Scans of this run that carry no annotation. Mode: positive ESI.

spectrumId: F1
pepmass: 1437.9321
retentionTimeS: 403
mz: [1437.933,1377.911,751.469,709.453,495.324]
RelativeIntensity: [100,1,1,1,1]

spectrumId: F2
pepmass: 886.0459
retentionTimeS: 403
mz: [682.462,681.459,663.446,631.423,614.415,613.409,595.396,563.371,399.246,291.145,249.168,249.081,223.152,199.041,186.025,185.023,183.116,161.058,159.093,157.025,155.082,131.006,129.028,123.053,116.988,111.015,101.029,96.996]
RelativeIntensity: [9,13,13,14,10,16,11,11,7,8,25,69,34,16,11,68,13,19,8,100,16,12,12,7,11,7,22,63]

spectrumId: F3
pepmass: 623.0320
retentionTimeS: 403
mz: [623.031,558.015,541.007,540.004,477.985,475.989,457.977,455.982,415.967,413.971,393.963,373.959,353.946,351.951,331.941,289.929]
RelativeIntensity: [100,25,8,79,29,15,4,13,10,10,15,4,4,6,7,4]

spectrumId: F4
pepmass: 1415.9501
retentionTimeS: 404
mz: [1415.936,1413.936,1412.932,1411.927,727.449,717.453,669.462,620.425,619.421,601.406,587.393,569.382,423.300,405.264,373.230,269.125,267.214,264.190,263.186,251.112,223.152,215.145,183.116,129.026,123.051]
RelativeIntensity: [7,51,100,60,2,3,2,2,4,3,3,3,2,3,3,3,3,2,5,2,11,3,4,4,3]

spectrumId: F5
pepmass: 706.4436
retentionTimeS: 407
mz: [706.443,703.940,703.443,681.419,675.381,593.344,564.323,461.250,398.150,397.145,395.203,377.191,369.187,363.203,351.174,338.179,316.185,311.142,290.169,282.153,263.187,223.151,183.117,155.082,139.086,129.063,129.027,123.053]
RelativeIntensity: [100,9,11,8,8,6,6,8,10,38,10,14,17,14,17,6,9,9,13,25,8,22,11,7,7,6,8,7]

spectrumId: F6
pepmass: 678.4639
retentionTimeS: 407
mz: [277.129,263.186,251.113,249.169,245.173,224.153,223.151,205.140,193.066,183.117,181.100,175.126,171.093,163.088,161.109,159.092,155.082,149.107,147.092,135.091,133.074,129.027,125.068,123.052,121.072,109.071,107.055,97.032]
RelativeIntensity: [11,22,15,20,12,14,100,14,11,30,11,10,9,10,13,14,21,11,19,12,10,27,10,22,9,9,11,17]

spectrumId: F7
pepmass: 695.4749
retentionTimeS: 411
mz: [627.424,595.399,577.388,373.266,307.215,289.203,267.217,263.186,245.173,233.100,223.152,191.123,187.127,183.117,175.126,165.104,163.089,161.108,159.093,155.082,149.107,147.091,145.076,135.090,125.069,123.052,121.072,107.055]
RelativeIntensity: [23,27,25,38,32,28,70,100,31,23,97,45,23,80,24,23,27,32,39,62,44,37,34,31,24,49,28,33]

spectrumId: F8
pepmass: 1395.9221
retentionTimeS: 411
mz: [1395.923,1374.953,1373.949,697.479,696.479,695.473,679.469,678.469,647.445,646.440,645.436,629.433,628.429,627.427,610.417,596.403,578.393,373.265,307.214,267.218,264.189,263.186,224.155,223.152,191.123,183.116,155.083,123.052]
RelativeIntensity: [100,2,3,2,3,2,2,3,2,3,2,3,4,2,2,2,2,2,2,3,3,7,4,10,2,3,3,2]

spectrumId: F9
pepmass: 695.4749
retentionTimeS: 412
mz: [627.424,373.266,307.216,289.203,267.217,263.185,245.173,227.162,223.152,191.122,187.127,187.091,183.116,171.094,165.104,163.088,161.109,159.093,155.083,149.107,147.092,145.075,135.091,133.074,125.068,123.053,121.073,107.055]
RelativeIntensity: [25,36,25,23,56,96,25,23,100,45,25,25,79,24,25,26,33,43,61,41,36,32,44,31,30,53,24,37]

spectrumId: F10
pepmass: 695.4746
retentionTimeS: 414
mz: [692.320,627.426,577.388,373.264,307.213,291.144,267.216,265.201,263.186,245.172,227.163,223.151,195.116,191.122,187.093,183.117,175.125,173.110,163.090,159.093,155.082,149.108,147.091,145.076,135.089,133.074,123.052,121.073]
RelativeIntensity: [100,30,28,28,32,25,59,27,75,33,28,91,23,39,23,79,25,25,22,26,66,50,32,23,38,24,54,25]

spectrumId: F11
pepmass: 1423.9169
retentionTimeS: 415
mz: [1423.916,1421.909,1420.927,1364.906,1139.675,751.459]
RelativeIntensity: [100,1,1,1,1,1]

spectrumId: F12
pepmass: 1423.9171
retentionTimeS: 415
mz: [1423.916,1421.916,1420.922,1419.925,1140.681,1139.671,751.463,695.443,263.184]
RelativeIntensity: [100,1,1,1,1,1,1,1,1]

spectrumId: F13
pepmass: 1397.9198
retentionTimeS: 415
mz: [1397.918,1395.922,1394.910,1393.904,661.428,655.439,637.427,629.404,619.417,587.394,569.383,555.365,495.324,473.360,423.303,407.238,405.292,387.284,373.265,351.280,319.251,307.216,267.217,263.186,223.151,183.116,129.027,123.053]
RelativeIntensity: [100,33,8,5,1,2,1,1,2,2,2,1,1,1,1,1,2,1,2,3,2,2,1,5,6,1,2,1]

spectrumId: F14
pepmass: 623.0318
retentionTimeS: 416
mz: [623.031,558.015,541.006,540.004,477.985,475.990,457.977,455.982,415.965,413.970,395.956,393.963,353.945,351.951,331.944,289.931]
RelativeIntensity: [100,26,8,76,29,18,6,14,10,9,4,17,4,5,8,4]

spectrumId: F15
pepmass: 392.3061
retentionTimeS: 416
mz: [392.307,390.299,352.261,351.257,350.256,311.177,226.027,177.063,167.971,149.999,148.997,135.090,121.074,109.070,107.982,95.055]
RelativeIntensity: [100,3,2,8,30,2,2,3,2,2,13,2,3,2,4,2]

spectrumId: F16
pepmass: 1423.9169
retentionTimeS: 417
mz: [1423.915,1421.907,1420.923,1364.887,1139.690,751.459,695.439,373.267,351.279,307.214,295.212,267.217,263.184,223.150,161.106,155.083]
RelativeIntensity: [100,2,1,1,1,1,1,1,1,1,1,1,1,2,1,1]

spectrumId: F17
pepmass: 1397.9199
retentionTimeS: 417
mz: [1397.916,1395.919,1394.906,1393.903,709.454,661.428,655.448,637.431,620.419,619.419,587.388,569.375,537.352,495.331,425.298,373.265,373.228,351.284,333.204,319.253,267.215,263.184,245.174,223.152,183.118,129.027,123.052]
RelativeIntensity: [100,34,13,6,1,1,1,1,1,1,1,1,1,1,1,1,1,1,1,1,1,3,1,5,1,1,1]

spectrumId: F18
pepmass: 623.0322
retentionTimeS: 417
mz: [623.032,558.014,541.005,540.004,478.985,477.985,475.989,457.976,455.982,415.965,413.969,393.963,351.952,331.943,289.930]
RelativeIntensity: [100,25,9,83,4,29,19,5,14,11,10,15,6,6,4]

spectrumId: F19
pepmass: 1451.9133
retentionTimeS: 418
mz: [1451.912,1449.904,1448.908,1398.921,1397.927,1396.955,1395.947,1393.916,1392.907,1391.906,979.444,728.175,662.347,643.417,627.422,577.384,411.251,407.293,405.286,325.167,317.239,263.184,224.154,223.155,221.135,219.153,163.090,124.055]
RelativeIntensity: [100,2,1,3,4,1,2,1,1,1,1,1,1,1,1,1,1,1,1,1,1,1,1,1,1,1,1,1]

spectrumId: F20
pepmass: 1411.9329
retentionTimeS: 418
mz: [1411.932,1127.691,717.458,495.326,223.151]
RelativeIntensity: [100,1,1,1,1]

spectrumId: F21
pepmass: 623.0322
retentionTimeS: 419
mz: [623.032,558.016,541.009,540.004,477.985,475.990,457.979,455.981,415.966,413.971,395.960,393.964,353.947,351.951,331.943,289.931]
RelativeIntensity: [100,24,9,80,28,19,5,14,11,10,4,18,4,5,8,6]

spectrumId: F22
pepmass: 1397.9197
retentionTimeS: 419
mz: [1397.927,1395.920,1394.912,263.185,223.151]
RelativeIntensity: [44,100,2,3,3]

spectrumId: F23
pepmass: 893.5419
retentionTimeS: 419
mz: [863.513,714.955,681.455,631.422,613.408,579.371,563.378,359.249,281.197,275.187,250.085,249.168,249.081,223.151,200.042,199.040,185.023,183.117,161.057,157.025,155.081,155.047,143.043,129.026,123.054,101.029,96.996,68.998]
RelativeIntensity: [7,10,8,9,8,9,7,9,8,10,13,23,66,22,10,20,74,20,14,100,10,9,9,18,9,33,56,7]

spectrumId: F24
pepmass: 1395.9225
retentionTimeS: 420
mz: [1395.923,1393.912,714.446,709.455,706.950,706.446,697.479,696.479,679.470,678.469,629.431,628.429,627.426,610.421,596.401,373.265,307.215,268.221,267.217,265.197,264.190,263.186,224.155,223.151,191.122,183.116,155.083,123.052]
RelativeIntensity: [100,1,1,1,1,1,1,1,1,1,1,2,1,1,1,1,1,1,2,1,2,3,1,4,1,1,1,1]

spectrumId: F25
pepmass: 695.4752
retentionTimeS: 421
mz: [577.388,373.265,307.214,267.219,263.186,245.174,223.151,191.123,187.127,183.116,173.110,165.104,161.109,159.093,155.083,149.107,147.092,145.076,135.089,133.074,131.058,129.064,125.068,123.052,121.072,107.055,97.033,95.016]
RelativeIntensity: [19,25,22,45,76,22,100,34,20,63,21,20,30,28,57,29,30,26,21,20,20,19,21,39,22,29,24,22]

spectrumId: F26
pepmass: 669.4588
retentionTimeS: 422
mz: [277.129,269.125,267.217,263.186,251.113,245.174,223.151,211.077,205.140,201.142,193.065,191.123,187.127,183.116,165.068,161.109,159.093,155.081,149.108,147.092,135.090,129.063,129.028,125.068,123.052,121.073,107.055,97.033]
RelativeIntensity: [15,14,17,41,21,20,100,15,14,14,25,17,15,37,15,20,16,21,19,18,15,29,49,16,31,17,15,23]

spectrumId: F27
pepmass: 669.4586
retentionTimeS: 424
mz: [289.204,277.129,267.217,263.186,251.112,245.174,237.095,224.155,223.152,193.066,191.123,187.127,183.116,175.126,173.110,165.069,161.109,159.093,155.083,149.107,147.092,145.076,135.090,129.063,129.028,123.052,107.055,97.033]
RelativeIntensity: [18,18,21,35,23,18,17,16,100,21,17,17,35,14,17,14,21,18,20,20,26,16,15,27,53,31,19,34]

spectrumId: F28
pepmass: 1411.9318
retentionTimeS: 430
mz: [1411.933,687.469,669.459,661.433,651.452,619.420,601.409,587.395,569.384,551.374,405.295,373.266,351.280,339.242,321.231,307.214,295.216,289.205,269.124,267.218,263.186,245.175,225.166,224.154,223.151,183.117,129.028,123.052]
RelativeIntensity: [100,1,2,2,2,4,2,2,3,1,3,3,2,1,2,1,1,1,1,3,5,1,1,2,14,1,4,2]

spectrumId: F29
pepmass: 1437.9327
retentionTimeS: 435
mz: [1437.933,1435.919,1153.705,751.467,709.450,495.326,263.185]
RelativeIntensity: [100,1,1,1,1,1,1]

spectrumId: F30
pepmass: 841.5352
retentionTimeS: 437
mz: [682.464,681.458,663.448,632.423,631.420,614.412,613.411,595.400,581.384,564.374,563.371,545.359,409.299,359.248,341.238,291.146,249.169,225.058,223.151,183.116,161.057,159.093,155.082,143.044,129.027,123.052,101.028,96.996]
RelativeIntensity: [33,60,29,35,84,26,69,36,38,22,46,26,18,29,20,25,80,22,100,79,48,20,47,19,28,29,96,18]

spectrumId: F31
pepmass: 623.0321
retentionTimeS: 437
mz: [623.032,558.016,541.006,540.004,477.986,475.989,457.977,455.982,415.966,413.972,393.962,353.946,351.950,331.943,289.930]
RelativeIntensity: [100,26,8,78,29,17,5,16,9,10,13,4,5,8,6]

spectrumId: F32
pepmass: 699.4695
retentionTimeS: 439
mz: [405.293,373.265,355.253,307.216,289.205,267.216,263.185,251.113,245.173,223.151,205.138,193.066,191.122,187.127,183.116,165.067,161.109,155.082,149.107,147.092,145.075,129.063,129.027,123.052,121.073,119.056,107.054,97.032]
RelativeIntensity: [17,16,13,14,17,19,46,17,17,65,13,18,17,17,35,20,19,19,19,16,16,20,100,15,14,13,14,17]

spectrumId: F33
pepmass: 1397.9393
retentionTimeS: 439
mz: [1395.920,669.460,661.433,651.449,637.431,620.423,619.421,601.409,587.393,569.382,551.370,405.292,405.257,373.266,351.280,321.231,319.253,307.215,289.204,267.217,264.190,263.186,251.113,223.152,183.116,155.082,129.027,123.052]
RelativeIntensity: [16,17,17,17,17,16,41,20,32,35,15,26,20,24,19,15,15,22,15,38,15,71,18,100,29,16,40,17]

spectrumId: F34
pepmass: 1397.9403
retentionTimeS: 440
mz: [1395.922,669.458,619.421,601.409,587.394,569.382,405.291,405.257,373.264,373.230,351.281,321.231,319.252,309.158,307.214,295.215,289.203,269.125,267.217,263.186,251.113,245.174,224.155,223.151,183.117,155.082,129.027,123.052]
RelativeIntensity: [34,14,36,15,29,30,21,20,21,16,16,14,14,15,17,15,15,16,40,63,17,15,15,100,23,19,45,18]

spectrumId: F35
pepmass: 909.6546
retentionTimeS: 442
mz: [909.655]
RelativeIntensity: [100]

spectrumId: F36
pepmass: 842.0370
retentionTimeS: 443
mz: [681.460,663.447,632.421,631.419,614.417,613.411,596.402,595.397,581.382,564.374,563.370,545.362,427.314,359.249,337.264,317.164,305.236,291.147,249.170,223.151,183.116,161.058,155.082,145.076,143.045,129.028,123.053,101.028]
RelativeIntensity: [59,22,29,57,20,58,19,31,39,20,52,21,18,28,18,18,21,29,82,100,63,36,57,18,22,18,27,84]

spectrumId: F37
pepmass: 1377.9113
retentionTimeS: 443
mz: [1377.912,1375.894,1093.674,709.451,669.462,651.449,637.427,620.436,619.426,570.390,569.384,495.336,373.223,365.223,319.256,269.124,267.218,263.188,245.171,223.153,155.083,155.047,147.092]
RelativeIntensity: [100,1,1,1,1,1,1,1,1,1,1,1,1,1,1,1,1,1,1,2,1,1,1]

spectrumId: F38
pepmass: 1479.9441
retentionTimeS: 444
mz: [1479.944,1477.960,1421.935,1420.926,1419.916,1254.756,1253.752,752.468,751.462,496.322,495.323]
RelativeIntensity: [100,1,1,1,1,1,1,1,2,1,2]

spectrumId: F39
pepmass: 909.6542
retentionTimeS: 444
mz: [909.654,908.017,907.635,907.536]
RelativeIntensity: [100,1,2,1]

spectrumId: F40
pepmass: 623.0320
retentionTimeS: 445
mz: [623.031,558.016,541.008,540.004,478.987,477.986,475.989,457.978,455.983,415.965,413.971,393.964,351.950,331.944,289.930]
RelativeIntensity: [100,21,11,73,3,25,16,4,14,10,8,14,6,7,4]

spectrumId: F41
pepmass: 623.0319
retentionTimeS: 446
mz: [623.032,621.396,558.016,541.006,540.004,478.982,477.985,475.989,457.979,455.983,415.967,413.971,395.959,393.963,353.947,351.950,333.939,331.945,311.937,289.929,287.936,269.923]
RelativeIntensity: [100,4,30,10,88,4,33,20,7,18,13,13,4,20,4,8,4,10,4,6,4,4]

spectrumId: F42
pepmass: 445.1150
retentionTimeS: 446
mz: [443.340,361.019,360.020,359.019,343.991,342.990,342.008,341.007,327.216,325.979,324.977,300.048,299.050,284.996,266.985,239.078,227.003,226.026,225.024,223.046,207.014,167.032,150.024,149.019,148.040,147.041,91.025,73.011]
RelativeIntensity: [6,23,38,100,7,26,14,43,5,8,17,7,10,6,5,5,4,8,52,6,15,42,10,57,4,22,15,17]

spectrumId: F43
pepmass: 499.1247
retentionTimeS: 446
mz: [499.123,497.347,483.382,445.357,363.016,362.012,361.016,360.014,357.054,345.008,342.999,339.212,321.194,301.049,299.047,286.996,239.059,238.066,237.062,227.023,226.030,225.038,223.045,209.009,181.049,168.031,139.050,137.108]
RelativeIntensity: [100,3,1,1,1,2,4,1,1,1,2,1,1,2,1,1,5,2,5,5,1,4,2,1,1,1,1,1]

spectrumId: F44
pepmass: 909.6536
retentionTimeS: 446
mz: [909.654,908.028,907.639,907.528,907.455,906.626,906.555,876.508,863.532,743.490,675.302,653.270,536.344,535.312,528.267,475.359,440.278,386.203,344.225,261.113,200.132,189.002,140.028]
RelativeIntensity: [100,3,22,4,1,2,2,1,1,1,1,1,1,1,1,1,1,2,1,1,1,1,1]

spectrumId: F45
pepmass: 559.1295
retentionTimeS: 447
mz: [559.129,557.406,557.309,556.391,515.383,501.134,499.131,385.064,357.059,355.058,337.189,335.207,331.169,301.047,299.043,286.992,283.043,225.027,224.047,223.051,161.108,159.090,151.087,147.090,133.073,121.072,111.084,105.039]
RelativeIntensity: [100,10,3,4,2,3,2,2,7,2,2,2,2,3,3,2,2,2,2,2,4,2,2,2,3,2,2,2]

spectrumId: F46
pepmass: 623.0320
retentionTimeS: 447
mz: [623.032,621.393,558.015,541.007,540.004,477.985,475.990,457.978,455.983,415.966,413.971,395.960,393.963,373.957,353.947,351.951,331.942,289.929,287.934,269.921,125.963]
RelativeIntensity: [100,7,28,10,88,34,18,6,17,13,11,4,22,4,5,8,11,6,4,4,4]

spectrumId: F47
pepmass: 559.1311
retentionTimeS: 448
mz: [559.130,557.409,557.322,538.386,523.355,521.351,519.243,433.277,357.264,357.055,355.059,339.188,333.188,314.157,305.170,300.050,282.267,249.094,245.105,225.045,225.022,223.045,191.083,175.126,171.096,135.091,95.050,73.010]
RelativeIntensity: [100,8,2,2,3,3,2,2,2,2,3,2,2,2,3,3,2,2,2,3,4,4,2,2,2,2,2,3]

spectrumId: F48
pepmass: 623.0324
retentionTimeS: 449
mz: [623.032,558.015,541.005,540.004,478.985,477.985,475.990,457.978,455.983,415.965,413.970,395.961,393.961,373.957,353.946,351.950,331.944,291.924,289.930,287.932]
RelativeIntensity: [100,32,11,85,5,31,20,6,18,11,13,4,20,4,4,8,11,4,6,4]

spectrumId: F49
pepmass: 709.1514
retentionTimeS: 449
mz: [709.149,707.525,707.458,707.408,707.173,706.968,706.471,705.511,694.133,693.145,691.451,691.132,431.078,371.090,360.020,358.054,357.057,356.055,355.058,303.144,299.052,225.022,165.102,150.067]
RelativeIntensity: [100,1,2,1,3,1,2,1,1,1,1,1,1,1,1,1,2,1,1,1,1,1,1,1]

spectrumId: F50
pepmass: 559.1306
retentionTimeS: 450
mz: [559.128,557.417,557.353,556.382,542.362,499.132,497.344,419.306,357.059,356.063,355.063,302.051,301.044,287.986,286.992,266.985,255.110,229.111,226.029,225.041,223.049,209.008,205.110,131.058,123.090,113.030,109.070,81.035]
RelativeIntensity: [100,9,4,3,2,2,3,3,5,2,2,3,4,2,4,3,2,2,2,2,4,3,2,2,3,2,3,2]

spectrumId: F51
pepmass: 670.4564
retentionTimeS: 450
mz: [670.456,668.484,668.416,667.458,430.080,429.079,373.071,372.096,371.091,360.019,359.019,357.059,356.061,355.060,301.048,300.050,299.050,297.069,286.000,284.997,281.039,277.201,266.984,226.027,225.024,224.045,223.045,73.011]
RelativeIntensity: [100,3,3,7,6,7,4,4,6,4,7,14,21,66,5,8,30,6,4,13,11,3,5,3,8,3,20,4]

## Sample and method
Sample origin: Rivulariaceae (cyanobacteria)
Instrument: maXis
Study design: Extracts and solid-phase extraction (SPE) fractions of cyanobacteria (Rivulariaceae) were analysed by LC-MS/MS for molecular networking. The runs include crude extracts, SPE fractions, methanol blanks and QC samples; no treatment comparison is designed.
This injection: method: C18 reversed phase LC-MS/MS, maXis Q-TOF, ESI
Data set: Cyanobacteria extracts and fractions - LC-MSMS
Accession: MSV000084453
